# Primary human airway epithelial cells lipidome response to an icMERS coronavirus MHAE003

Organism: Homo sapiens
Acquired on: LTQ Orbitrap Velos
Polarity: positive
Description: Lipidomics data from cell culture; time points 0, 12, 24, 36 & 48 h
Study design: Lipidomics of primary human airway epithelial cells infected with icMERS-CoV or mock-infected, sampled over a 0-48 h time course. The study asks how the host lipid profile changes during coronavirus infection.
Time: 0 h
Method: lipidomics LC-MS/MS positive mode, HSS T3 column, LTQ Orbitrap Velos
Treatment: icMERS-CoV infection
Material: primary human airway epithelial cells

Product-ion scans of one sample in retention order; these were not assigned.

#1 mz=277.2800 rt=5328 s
(146.176,999), (219.206,48), (220.268,76), (221.283,46), (260.291,66).

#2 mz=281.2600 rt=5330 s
(124.166,63), (137.080,47), (151.115,163), (167.155,207), (168.176,167), (182.209,999), (182.979,133), (184.121,52), (206.213,393), (207.243,834), (210.268,79), (221.154,611), (222.268,166), (223.283,312), (225.206,95), (237.254,91), (251.312,61), (265.252,61).

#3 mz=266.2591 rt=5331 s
(167.176,686), (168.102,78), (195.252,101), (206.242,127), (209.250,999), (210.149,65), (248.285,317).

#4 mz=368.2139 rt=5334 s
(132.168,999), (308.360,48), (310.306,51).

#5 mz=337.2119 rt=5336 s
(138.004,45), (179.177,100), (191.160,47), (211.182,70), (239.232,130), (249.307,54), (253.251,141), (263.306,48), (265.228,85), (277.245,356), (279.346,127), (280.325,66), (293.347,95), (295.315,97), (305.174,49), (319.383,999), (320.348,340).

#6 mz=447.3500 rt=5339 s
(109.101,132), (122.068,50), (124.882,60), (149.023,999), (149.044,62), (167.033,95), (168.990,101), (235.141,156), (269.812,59), (342.291,70), (343.016,105), (343.913,64), (361.024,219), (397.322,74), (428.019,64).

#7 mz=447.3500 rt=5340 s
(141.170,712), (287.931,96), (289.196,999), (307.340,230), (362.209,91), (363.218,49), (387.372,52), (389.405,91), (403.443,52), (405.416,53), (429.676,365), (431.192,437).

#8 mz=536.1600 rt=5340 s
(149.045,359), (167.056,132), (221.084,79), (223.064,95), (239.095,55), (281.051,529), (299.062,999), (320.919,77), (341.018,69), (344.976,112), (359.029,159), (415.037,532), (417.857,196), (434.860,43), (451.862,59), (476.870,500), (503.108,110).

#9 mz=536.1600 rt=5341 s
(281.197,188), (503.276,330), (517.734,48), (519.276,999).

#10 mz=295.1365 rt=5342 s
(138.176,68), (178.216,96), (196.250,382), (238.280,999), (239.176,93), (249.282,42), (277.326,729).

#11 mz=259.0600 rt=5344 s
(98.050,75), (129.056,100), (145.877,41), (162.158,986), (162.977,76), (182.100,56), (185.994,75), (189.068,77), (198.098,256), (200.167,469), (204.004,55), (213.267,99), (214.055,84), (223.186,164), (232.145,77), (236.901,52), (241.223,999).

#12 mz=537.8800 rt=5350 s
(259.155,43), (281.237,182), (282.230,134), (283.136,125), (419.918,125), (453.251,44), (477.327,42), (478.094,145), (479.081,330), (504.234,234), (505.251,326), (520.184,999), (521.290,864).

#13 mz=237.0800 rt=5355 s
(116.968,356), (195.036,999), (237.083,115).

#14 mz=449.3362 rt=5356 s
(95.085,709), (97.102,735), (141.030,538), (149.879,487), (169.957,598), (179.026,999), (184.980,541), (203.247,489), (212.105,493), (266.761,533), (284.060,618), (343.409,624).

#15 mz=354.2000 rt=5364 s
(103.104,999), (175.183,732), (294.292,57), (337.362,457).

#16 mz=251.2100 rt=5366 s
(124.147,178), (139.185,167), (140.174,78), (152.191,59), (154.145,999), (154.909,89), (191.233,221), (194.213,269), (195.102,49), (233.243,433), (234.258,262).

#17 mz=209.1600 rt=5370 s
(149.091,496), (152.192,202), (153.080,49), (167.145,364), (191.179,999).

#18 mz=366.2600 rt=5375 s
(109.100,226), (129.061,166), (154.120,999), (179.842,157), (206.886,160), (268.300,340), (277.254,146), (283.193,151), (301.092,158), (348.215,186), (348.274,177).

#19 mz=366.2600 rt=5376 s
(151.103,47), (154.175,214), (221.102,49), (263.154,40), (268.275,81), (269.293,61), (279.269,42), (281.225,49), (282.057,93), (290.325,44), (292.367,74), (294.340,47), (306.321,325), (307.199,92), (308.225,109), (309.263,264), (320.391,68), (321.348,41), (322.293,74), (330.342,168), (348.312,999), (349.332,271).

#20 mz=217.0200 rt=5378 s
(70.894,89), (112.128,72), (135.180,143), (141.016,71), (145.119,121), (158.143,662), (158.992,166), (165.136,66), (171.195,76), (172.046,104), (173.180,283), (174.159,127), (175.194,300), (176.136,999), (198.189,547).

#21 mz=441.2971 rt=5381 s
(129.104,152), (171.180,43), (185.197,149), (195.045,49), (213.273,65), (233.247,51), (269.238,89), (296.257,87), (297.176,55), (315.362,219), (339.406,128), (341.424,86), (342.314,52), (347.206,49), (349.321,73), (353.231,47), (356.122,293), (357.381,373), (358.028,45), (359.300,51), (361.436,43), (365.206,46), (367.236,86), (382.380,105), (383.472,292), (384.232,121), (385.355,136), (397.990,132), (399.469,236), (400.494,105), (405.496,82), (409.413,46), (412.375,48), (423.478,999), (424.416,430), (427.419,46).

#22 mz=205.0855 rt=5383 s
(109.137,56), (135.999,66), (147.070,180), (149.134,999), (149.921,216), (162.109,125), (163.159,891), (163.934,499), (173.999,41).

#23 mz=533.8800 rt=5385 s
(213.055,58), (364.180,59), (371.429,84), (373.376,53), (375.329,81), (389.414,90), (393.740,52), (415.995,317), (430.235,61), (432.182,83), (433.792,86), (435.324,52), (440.201,69), (448.315,155), (449.257,164), (451.953,61), (459.495,127), (460.448,63), (471.555,61), (474.047,985), (475.157,728), (476.364,368), (477.448,55), (479.003,71), (487.651,53), (489.535,154), (491.440,141), (492.316,108), (497.526,153), (498.555,60), (512.066,65), (512.848,61), (515.607,999), (516.553,680), (517.510,326), (525.722,95).

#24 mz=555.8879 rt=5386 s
(120.983,503), (122.153,437), (127.099,584), (133.086,803), (145.094,520), (262.307,617), (311.378,493), (461.541,514), (537.620,999).

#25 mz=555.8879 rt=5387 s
(277.337,66), (300.322,107), (313.289,70), (357.715,72), (370.748,122), (409.235,80), (424.472,147), (427.526,84), (437.764,69), (439.653,61), (441.408,95), (465.743,61), (467.199,66), (469.568,71), (470.665,201), (471.381,368), (472.359,59), (480.581,110), (482.561,102), (493.574,81), (495.473,327), (496.495,158), (497.400,296), (498.453,191), (500.528,60), (511.619,98), (512.521,80), (513.576,69), (514.923,89), (519.477,113), (520.541,144), (521.503,71), (537.599,688), (538.566,724), (539.596,999), (540.348,73).

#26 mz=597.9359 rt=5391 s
(271.312,103), (327.148,154), (332.021,122), (387.374,97), (396.231,92), (418.025,191), (425.491,125), (428.240,108), (451.328,216), (452.543,105), (463.813,119), (467.483,107), (480.224,101), (501.934,109), (509.471,97), (511.421,148), (512.525,166), (513.391,601), (515.603,97), (534.823,120), (537.345,336), (538.404,674), (539.501,513), (540.471,313), (541.579,95), (551.479,149), (553.843,169), (554.620,242), (555.745,160), (561.583,130), (562.766,354), (565.685,90), (569.667,122), (579.608,874), (580.682,999), (581.607,778).

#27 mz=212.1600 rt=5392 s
(63.933,67), (124.076,217), (126.137,999), (155.930,268), (156.945,66), (169.199,140), (170.910,482), (179.078,128), (185.926,81), (195.077,523).

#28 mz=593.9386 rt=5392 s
(95.086,128), (109.100,69), (236.770,61), (269.234,65), (273.176,65), (282.316,186), (290.887,60), (296.330,74), (309.328,155), (310.310,999), (311.314,89), (352.393,182), (360.840,123), (371.727,69), (556.925,68), (576.645,203), (577.133,112).

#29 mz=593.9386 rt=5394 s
(391.248,59), (400.050,76), (417.944,64), (419.799,202), (437.484,77), (445.847,60), (449.201,58), (459.092,69), (462.328,126), (467.506,85), (476.090,70), (477.100,82), (478.203,57), (490.108,58), (497.105,64), (509.316,334), (519.530,75), (529.578,67), (533.928,999), (535.216,300), (536.073,210), (536.900,61), (537.601,60), (549.134,76), (550.284,100), (551.589,130), (552.425,103), (553.361,84), (557.735,126), (558.749,58), (575.581,909), (576.587,838), (577.374,384), (579.788,88), (585.489,422), (586.246,78).

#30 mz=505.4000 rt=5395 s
(273.137,55), (281.269,82), (282.232,44), (311.276,87), (327.388,43), (331.313,54), (343.356,56), (353.404,42), (361.348,49), (365.426,45), (388.253,41), (409.351,53), (417.377,159), (420.343,137), (421.139,73), (444.735,44), (445.451,254), (447.341,330), (448.221,63), (460.505,50), (461.350,93), (463.416,89), (469.681,156), (487.547,999), (488.531,198), (497.039,210), (498.006,42).

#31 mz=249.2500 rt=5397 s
(118.123,349), (132.138,999), (192.138,53).

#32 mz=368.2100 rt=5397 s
(132.146,999), (308.066,76), (350.358,146).

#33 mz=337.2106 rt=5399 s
(137.121,67), (179.105,129), (223.284,68), (233.262,76), (243.233,59), (249.281,109), (250.278,94), (253.272,54), (263.288,59), (264.329,42), (276.256,63), (277.303,296), (279.283,144), (280.296,92), (281.309,76), (291.330,116), (293.367,90), (295.312,180), (301.355,134), (319.336,999), (320.349,204).
